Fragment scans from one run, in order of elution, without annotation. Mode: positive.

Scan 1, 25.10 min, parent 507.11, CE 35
mass/charge = 331.10
Int. = 100

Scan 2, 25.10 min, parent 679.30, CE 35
mass/charge = 647.16 522.11 464.27 629.16 490.08 508.03 643.21 611.10 401.11 619.03 603.22
Int. = 100 32 20 15 15 9 9 7 5 5 4

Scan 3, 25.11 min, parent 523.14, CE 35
mass/charge = 361.14 347.08
Int. = 100 70

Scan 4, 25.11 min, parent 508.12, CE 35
mass/charge = 332.12 331.14
Int. = 100 53

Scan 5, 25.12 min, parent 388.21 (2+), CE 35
mass/charge = 296.75 592.19 447.20 325.17 379.30 365.27 638.27 620.30 184.14 156.13 146.11 593.32 203.16 319.17 473.29 448.28 297.38 546.36 325.83 639.33 621.36 573.23 649.19 329.20 547.35 301.13 127.18 288.06 274.27 474.31 455.25 359.68 185.08
Int. = 100 88 64 58 57 44 39 34 33 31 26 23 20 19 17 17 16 13 13 12 9 9 8 8 7 7 6 6 6 6 5 5 5

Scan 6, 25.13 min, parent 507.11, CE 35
mass/charge = 331.10
Int. = 100

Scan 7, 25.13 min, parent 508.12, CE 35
mass/charge = 332.12 331.09
Int. = 100 35

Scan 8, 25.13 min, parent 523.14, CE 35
mass/charge = 361.14 347.08
Int. = 100 89

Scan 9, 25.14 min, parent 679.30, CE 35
mass/charge = 647.13 522.08 464.21 490.18 629.19 507.98 643.05 611.20 661.14 603.11
Int. = 100 31 18 15 14 9 8 7 5 4

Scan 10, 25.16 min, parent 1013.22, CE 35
mass/charge = 780.56 620.19 589.22 657.27 506.23 750.09 969.38 848.15 495.95
Int. = 100 52 36 31 22 19 16 12 10

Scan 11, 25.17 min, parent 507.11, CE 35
mass/charge = 331.05
Int. = 100

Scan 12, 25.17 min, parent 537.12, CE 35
mass/charge = 361.09
Int. = 100

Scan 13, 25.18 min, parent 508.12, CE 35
mass/charge = 332.13 331.18
Int. = 100 45

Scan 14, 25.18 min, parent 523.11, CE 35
mass/charge = 347.10 361.15
Int. = 100 33

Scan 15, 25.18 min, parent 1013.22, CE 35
mass/charge = 917.24 718.57 837.09 624.72 901.19 973.79 948.97 820.71 917.85
Int. = 100 52 32 31 24 23 21 11 6

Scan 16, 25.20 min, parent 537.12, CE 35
mass/charge = 361.14
Int. = 100

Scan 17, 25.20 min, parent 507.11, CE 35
mass/charge = 331.11
Int. = 100

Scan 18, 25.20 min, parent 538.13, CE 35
mass/charge = 361.14 362.13
Int. = 100 55

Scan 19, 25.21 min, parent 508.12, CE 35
mass/charge = 332.07 331.04
Int. = 100 41

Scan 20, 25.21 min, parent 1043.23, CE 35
mass/charge = 1025.64 451.61 953.46 485.24 719.54 700.70 435.21 538.13
Int. = 100 53 52 51 47 25 25 21

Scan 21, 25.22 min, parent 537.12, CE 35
mass/charge = 361.07
Int. = 100

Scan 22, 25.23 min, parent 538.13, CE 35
mass/charge = 361.14 362.21
Int. = 100 83

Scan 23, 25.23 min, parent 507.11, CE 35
mass/charge = 331.02
Int. = 100

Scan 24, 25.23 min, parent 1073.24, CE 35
mass/charge = 655.39 550.34
Int. = 100 90

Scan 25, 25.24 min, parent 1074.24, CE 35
mass/charge = 1046.56 1029.72 704.71 756.31 520.60
Int. = 100 87 69 42 34

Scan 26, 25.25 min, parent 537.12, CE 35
mass/charge = 361.09
Int. = 100

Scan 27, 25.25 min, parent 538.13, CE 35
mass/charge = 361.15 362.07
Int. = 100 33

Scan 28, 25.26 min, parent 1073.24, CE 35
mass/charge = 1054.91 549.26 910.25
Int. = 100 72 52

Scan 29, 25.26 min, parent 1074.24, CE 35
mass/charge = 892.27 911.56 574.49
Int. = 100 64 38

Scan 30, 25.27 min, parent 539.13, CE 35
mass/charge = 362.14 363.13 361.13
Int. = 100 93 62

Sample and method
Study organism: Spinacia oleracea
Instrument: LTQ-FT (Thermo Fisher Scientific)
Run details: tissue: leaf; organism: Spinacia oleracea; cultivar: Nihon
Data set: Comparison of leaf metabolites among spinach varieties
